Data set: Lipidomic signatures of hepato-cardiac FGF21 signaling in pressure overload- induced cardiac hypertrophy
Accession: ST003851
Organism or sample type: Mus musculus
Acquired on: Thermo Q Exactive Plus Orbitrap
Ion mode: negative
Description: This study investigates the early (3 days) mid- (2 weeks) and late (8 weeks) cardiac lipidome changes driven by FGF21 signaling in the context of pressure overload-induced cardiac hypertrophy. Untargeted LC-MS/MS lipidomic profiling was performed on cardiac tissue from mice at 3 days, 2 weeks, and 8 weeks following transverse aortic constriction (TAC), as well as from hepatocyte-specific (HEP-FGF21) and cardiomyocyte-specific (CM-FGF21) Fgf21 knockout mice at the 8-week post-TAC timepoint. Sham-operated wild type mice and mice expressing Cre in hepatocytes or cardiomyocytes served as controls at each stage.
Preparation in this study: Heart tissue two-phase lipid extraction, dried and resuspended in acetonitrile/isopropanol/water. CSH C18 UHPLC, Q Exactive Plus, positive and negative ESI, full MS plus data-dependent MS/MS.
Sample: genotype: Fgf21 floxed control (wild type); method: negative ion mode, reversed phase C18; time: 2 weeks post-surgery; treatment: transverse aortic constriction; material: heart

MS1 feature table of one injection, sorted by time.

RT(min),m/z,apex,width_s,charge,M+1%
11.09,230.9880,7.1e4,5,-,-
11.11,341.8582,1.9e5,24,-,-
11.11,314.8612,9.3e4,21,-,-
11.13,895.6288,2.6e5,14,1,33
11.13,256.9066,1.1e5,19,-,-
11.14,301.9561,1.5e5,37,-,-
11.14,704.5253,9.8e4,9,-,-
11.14,206.9720,7.3e4,34,-,-
11.15,215.8455,3.2e5,23,-,-
11.15,332.8275,1.8e5,21,-,-
11.15,343.8538,7.8e4,21,-,-
11.16,212.9974,8.3e4,6,-,-
11.17,260.8993,6.9e4,31,-,-
11.18,199.8504,2.2e5,21,-,-
11.18,1235.8019,1.4e5,10,1,67
11.18,359.8465,1.3e5,19,-,-
11.19,287.9041,1.4e5,21,-,-
11.19,401.8814,1.2e5,16,-,-
11.19,212.9974,8.7e4,5,-,-
11.19,229.8614,8.5e4,19,-,-
11.21,850.5620,8.5e4,36,-,-
11.23,814.5987,3.1e5,15,1,48
11.23,736.5207,1.6e5,11,1,53
11.23,762.5462,1.3e5,13,1,63
11.23,805.5813,9.2e4,15,-,-
11.23,417.0173,7.7e4,28,-,-
11.24,906.6254,3.7e5,14,1,55
11.24,198.8637,3.7e5,21,-,-
11.24,202.8565,1.9e5,21,-,-
11.26,622.5427,3.3e5,10,1,49
11.26,259.9012,2.6e5,20,-,-
11.26,804.6334,2.1e5,10,1,22
11.26,218.9881,1.4e5,47,-,-
11.26,926.4940,1.1e5,11,1,39
11.26,789.5669,9.5e4,12,-,-
11.26,817.6182,7.5e4,16,-,-
11.26,164.9957,7.4e4,157,-,-
11.27,876.4876,1.0e5,9,-,-
11.27,219.8324,7.0e4,23,-,-
11.27,301.0121,6.8e4,30,-,-
11.28,230.9884,7.4e4,13,-,-
11.29,925.4917,2.0e5,10,-,-
11.29,243.9530,8.8e4,26,-,-
11.29,826.5782,6.6e4,10,-,-
11.30,840.6138,3.0e5,15,1,51
11.30,802.5784,8.7e4,15,1,49
11.31,212.9974,9.2e4,21,-,-
11.35,230.9881,7.5e4,3,-,-
11.37,940.4872,2.2e5,13,-,-
11.38,1090.4146,7.8e4,14,1,70
11.38,381.0202,6.9e4,15,-,-
11.40,866.6295,1.3e5,16,-,-
11.41,800.4548,2.0e5,12,1,56
11.41,515.0152,7.7e4,72,-,-
11.42,771.5655,1.5e5,13,-,-
11.42,931.4567,1.1e5,11,-,-
11.42,230.9881,7.1e4,4,-,-
11.42,1494.0911,6.9e4,9,-,-
11.42,161.9125,6.9e4,31,-,-
11.43,849.4586,2.1e5,14,1,52
11.43,860.5437,1.1e5,12,1,62
11.43,245.0043,9.3e4,8,-,-
11.43,867.6329,7.6e4,18,-,-
11.44,869.4847,1.2e5,11,-,-
11.45,220.8868,3.2e5,5,-,-
11.45,222.8839,2.0e5,8,-,-
11.46,730.5407,3.8e5,22,1,45
11.46,778.5784,8.8e4,7,1,66
11.48,868.4817,1.6e5,11,-,-
11.48,230.9881,6.5e4,4,-,-
11.50,917.4857,2.2e5,14,1,61
11.50,916.4877,8.2e4,8,-,-
11.51,212.9102,3.3e5,43,-,-
11.51,860.5823,7.6e4,21,-,-
11.52,736.5722,1.3e5,11,1,57
11.52,820.5783,7.2e4,25,-,-
11.53,746.5509,1.9e5,14,1,52
11.53,268.9859,7.3e4,48,-,-
11.53,248.9992,7.3e4,176,-,-
11.55,819.5754,2.1e5,13,-,-
11.57,885.6343,7.5e4,14,-,-
11.59,295.0015,7.3e4,149,-,-
11.60,505.0119,7.1e4,86,-,-
11.60,1048.4039,6.5e4,6,1,63
11.61,818.5334,1.0e5,10,1,43
11.62,898.4765,1.8e5,12,-,-
11.62,889.4458,1.2e5,12,1,46
11.65,856.6087,3.2e5,17,-,-
11.65,932.6402,1.1e5,14,1,64
11.66,848.4762,9.6e4,6,-,-
11.66,212.9972,7.3e4,4,-,-
11.67,872.6204,7.1e4,11,-,-
11.67,954.5611,6.5e4,15,-,-
11.68,917.6075,2.9e5,14,1,63
11.68,775.5142,1.7e5,13,-,-
11.68,875.4747,7.7e4,15,-,-
11.70,245.0043,8.0e4,27,-,-
11.71,743.5983,2.3e5,15,1,70
11.71,793.6001,9.8e4,13,1,49
11.72,952.5594,2.7e5,16,1,67
11.72,756.5560,2.5e5,17,-,-
11.72,880.4816,2.5e5,10,1,61
11.72,951.5602,1.8e5,13,-,-
11.72,820.6195,9.8e4,14,1,50
11.72,230.9880,8.2e4,8,-,-
11.74,743.6123,1.6e5,13,1,59
11.74,871.6165,1.2e5,14,-,-
11.74,844.5485,9.0e4,9,-,-
11.75,405.0173,1.2e5,144,-,-
11.75,212.9973,7.9e4,5,-,-
11.76,929.4853,2.3e5,8,-,-
11.76,924.4928,1.3e5,13,-,-
11.77,816.6135,3.8e5,19,-,-
11.77,827.6207,3.2e5,10,-,-
11.77,757.5590,9.9e4,20,-,-
11.78,915.4618,7.0e4,11,-,-
11.78,230.9882,6.9e4,7,-,-
11.78,274.9961,6.4e4,129,-,-
11.79,930.4883,1.3e5,9,-,-
11.79,889.4918,1.2e5,17,1,57
11.80,828.6242,1.8e5,10,-,-
11.80,963.6833,6.7e4,8,-,-
11.81,321.0184,8.1e4,154,-,-
11.81,249.0156,6.7e4,135,-,-
11.83,817.6169,2.2e5,17,1,28
11.84,301.0120,8.0e4,109,-,-
11.85,702.5458,4.0e5,17,1,40
11.85,788.5615,3.9e5,16,1,56
11.85,802.5780,1.7e5,14,-,-
11.85,962.6801,7.4e4,11,-,-
11.88,333.0188,1.0e5,104,-,-
11.88,920.5707,9.3e4,11,-,-
11.88,230.9873,7.8e4,5,-,-
11.89,809.6021,2.6e5,13,-,-
11.89,954.5240,1.2e5,11,-,-
11.89,215.8453,8.2e4,14,-,-
11.90,955.5227,2.0e5,10,-,-
11.90,212.9973,9.1e4,14,-,-
11.90,746.5724,7.3e4,13,-,-
11.90,874.5804,7.1e4,11,-,-
11.91,258.9009,1.4e5,13,-,-
11.91,201.8582,1.1e5,13,-,-
11.92,332.8273,7.6e4,12,-,-
11.92,921.5738,6.6e4,11,-,-
11.93,212.9102,1.5e5,18,-,-
11.93,314.8610,8.4e4,17,-,-
11.94,956.5238,1.1e5,12,1,38
11.94,850.5616,7.3e4,33,-,-
11.95,222.8839,1.7e5,5,-,-
11.95,245.0040,7.8e4,3,-,-
11.97,341.8580,2.8e5,21,-,-
11.97,795.5759,6.7e4,13,-,-
11.97,305.0033,6.6e4,148,-,-
11.98,385.0115,7.2e4,115,-,-
12.00,909.6447,1.1e5,10,-,-
12.01,794.5732,1.5e5,12,-,-
12.03,433.0485,6.9e4,76,-,-
12.03,591.0283,6.8e4,83,-,-
12.04,212.9972,9.2e4,9,-,-
12.04,230.9881,7.9e4,11,-,-
12.06,340.8601,1.6e5,35,-,-
12.08,222.9994,1.3e5,27,-,-
12.08,429.0371,7.3e4,159,-,-
12.08,786.6036,7.0e4,11,-,-
12.09,284.9971,7.0e4,76,-,-
12.10,1004.5912,8.9e4,14,-,-
12.10,401.0425,7.2e4,133,-,-
12.10,331.0031,7.2e4,93,-,-
12.11,369.0360,1.0e5,106,-,-
12.12,173.9250,1.9e5,19,-,-
12.12,187.9772,1.5e5,61,-,-
12.12,795.6291,8.1e4,15,-,-
12.12,849.5989,7.8e4,38,-,-
12.12,451.0028,6.9e4,28,-,-
12.12,589.0319,6.7e4,86,-,-
12.13,212.9972,7.7e4,3,-,-
12.13,1005.5923,6.7e4,8,-,-
12.13,230.9878,6.5e4,6,-,-
12.13,245.0037,6.5e4,4,-,-
12.14,895.6280,7.1e4,15,-,-
12.15,826.4711,3.6e5,10,1,49
12.15,874.4768,1.3e5,12,-,-
12.15,983.5407,1.0e5,33,-,-
12.15,197.0023,9.0e4,216,-,-
12.16,483.0455,7.5e4,115,-,-
12.17,894.6250,1.2e5,12,-,-
12.19,413.0060,7.9e4,144,-,-
12.19,475.0219,6.6e4,16,-,-
12.21,220.8867,3.3e5,3,-,-
12.21,900.5961,1.6e5,31,1,49
12.21,307.0025,7.4e4,53,-,-
12.21,315.0280,7.0e4,69,-,-
12.22,822.5810,1.2e5,25,-,-
12.22,255.0262,7.5e4,132,-,-
12.22,871.6277,7.5e4,16,-,-
12.22,381.0001,6.5e4,57,-,-
12.22,312.9922,6.4e4,8,-,-
12.23,946.5857,2.0e5,30,-,-
12.23,245.0041,7.1e4,6,-,-
12.24,981.5382,3.9e5,35,-,-
